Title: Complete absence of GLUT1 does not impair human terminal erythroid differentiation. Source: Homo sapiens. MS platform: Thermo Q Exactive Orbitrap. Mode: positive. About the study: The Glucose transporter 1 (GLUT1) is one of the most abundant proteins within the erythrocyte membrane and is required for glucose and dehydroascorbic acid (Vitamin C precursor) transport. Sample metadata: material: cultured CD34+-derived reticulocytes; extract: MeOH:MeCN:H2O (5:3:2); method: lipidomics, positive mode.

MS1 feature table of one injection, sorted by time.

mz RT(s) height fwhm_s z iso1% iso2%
820.5836 185 2.4e5 4 - - -
880.6863 185 1.9e5 5 - - -
788.6150 187 4.4e6 4 1 47 -
822.6348 187 4.2e6 5 1 50 -
838.6299 187 1.7e6 5 1 51 15
778.5730 188 2.8e6 6 1 48 -
785.6519 188 6.3e5 5 1 54 -
848.6508 188 6.3e5 5 1 57 -
797.5870 188 3.9e5 6 - - -
800.5549 188 3.2e5 5 1 42 -
663.4528 189 1.6e7 4 1 45 11
721.5057 189 1.5e7 4 1 48 13
750.5576 189 5.4e6 4 1 52 100
680.4793 189 4.3e6 4 1 49 -
811.6673 189 3.7e6 5 1 54 -
764.5729 189 2.7e6 4 1 53 17
837.6831 189 5.9e5 4 - - -
833.6494 189 4.9e5 5 1 46 -
219.0902 189 2.2e5 48 1 15 -
263.1700 189 2.0e5 36 1 16 -
260.1167 189 1.7e5 41 - - -
825.6537 191 3.3e5 5 1 26 -
685.2042 191 2.2e5 5 - - -
780.5900 192 1.4e6 5 1 49 20
203.1126 192 3.7e5 45 1 12 15
802.5714 192 2.2e5 12 1 51 -
813.6808 193 1.1e6 8 1 54 14
850.6668 193 2.6e5 7 1 54 -
876.6834 193 1.7e5 4 - - -
699.5952 206 2.6e5 4 - - -
381.1671 209 2.8e5 82 1 23 -
399.1776 212 5.9e5 85 - - -
441.2245 217 2.5e5 99 - - -
796.7380 219 3.4e5 4 - - -
810.7535 221 2.8e5 4 - - -
824.7691 222 4.0e5 4 - - -
155.1542 229 7.3e5 86 1 10 -
184.1889 229 1.8e5 85 - - -
284.2946 230 6.5e5 81 1 20 -
197.2012 232 1.6e6 91 1 13 -
183.1855 232 1.4e6 87 - - -
169.1699 232 7.9e5 85 1 11 -
141.1385 232 4.0e5 86 - - -
478.3888 232 2.6e5 104 - - -
256.2633 234 1.1e6 80 1 17 -
376.2117 244 3.7e6 81 1 23 3
436.2691 244 1.6e6 80 1 26 -
418.2584 244 9.9e5 91 - - -
478.3161 244 9.6e5 85 1 31 -
130.1591 244 5.9e5 94 - - -
419.2425 244 4.3e5 84 - - -
526.3162 244 2.9e5 80 1 37 9
448.2689 244 1.8e5 77 - - -
394.2222 246 4.1e6 85 1 23 -
209.1171 246 2.6e6 84 - - -
484.2692 246 1.2e6 80 1 31 -
466.2587 246 6.0e5 82 1 32 6
377.1963 246 4.1e5 84 1 24 -
436.2333 246 2.6e5 78 - - -
431.2425 249 1.6e5 81 - - -
191.1065 252 7.3e5 84 1 14 -
358.2011 253 2.6e6 93 - - -
135.0804 253 4.0e5 81 1 11 -
210.1204 255 3.3e5 84 - - -
418.2222 260 3.1e5 81 - - -
359.2046 269 6.3e5 91 - - -
247.0505 269 5.0e5 69 - - -
251.1640 269 3.8e5 85 - - -
290.0814 269 3.0e5 61 1 12 -
419.2618 269 2.7e5 89 - - -
167.1542 269 2.5e5 118 - - -
138.0913 269 1.7e5 104 - - -
271.0504 269 1.7e5 63 - - -
132.1383 286 4.1e6 111 1 8 -
146.1539 286 4.7e5 112 1 9 -
225.2090 286 1.7e5 60 - - -
249.2536 287 1.1e6 8 1 12 -
235.2380 287 1.0e6 8 1 12 -
199.9991 287 8.4e5 6 - - -
200.0594 287 7.0e5 5 - - -
203.1128 287 6.2e5 6 - - -
219.0301 287 5.9e5 8 1 7 -
219.0904 287 5.5e5 5 - - -
184.0819 287 4.4e5 6 - - -
263.2693 287 4.1e5 9 1 14 -
204.9950 287 2.7e5 5 - - -
263.1703 287 2.6e5 8 1 17 -
224.0259 287 2.2e5 5 - - -
260.1170 287 2.2e5 5 - - -
244.1394 287 2.1e5 8 - - -
160.0167 287 2.0e5 8 - - -
181.0283 287 1.7e5 6 - - -
236.0725 287 1.7e5 4 - - -
199.0012 289 2.3e6 5 1 6 39
139.9879 289 1.3e6 6 1 3 46
218.0322 289 9.0e5 6 1 7 37
159.0189 289 7.8e5 6 - - -
181.0145 289 4.3e5 6 - - -
261.1808 289 4.2e5 5 - - -
178.0499 289 4.1e5 6 - - -
140.9857 289 3.8e5 6 - - -
161.0143 289 3.4e5 6 - - -
158.0111 289 3.0e5 6 - - -
238.0613 289 2.8e5 5 - - -
197.0221 289 2.5e5 6 - - -
157.9746 289 2.4e5 5 - - -
140.9957 289 2.3e5 5 - - -
155.9954 289 2.3e5 6 - - -
183.0100 289 2.2e5 6 - - -
175.0012 289 1.8e5 5 - - -
180.0453 289 1.6e5 6 - - -
146.1651 290 3.7e6 5 1 7 -
395.4108 290 3.6e6 5 1 25 3
198.2091 290 3.3e6 5 2 26 -
227.2230 290 2.5e6 5 1 14 -
256.2746 290 1.4e6 5 1 16 -
158.1652 290 8.3e5 5 1 9 -
282.2904 290 5.2e5 5 1 16 -
184.1809 290 3.8e5 6 - - -
233.1495 290 2.9e5 6 - - -
129.1388 290 2.8e5 5 - - -
168.1471 290 2.5e5 4 - - -
279.2543 290 2.3e5 4 - - -
431.3874 290 1.8e5 5 - - -
277.1758 291 3.2e6 5 1 12 -
245.2336 291 7.1e5 5 1 13 -
215.2231 291 4.9e5 5 - - -
154.1202 291 2.2e5 9 - - -
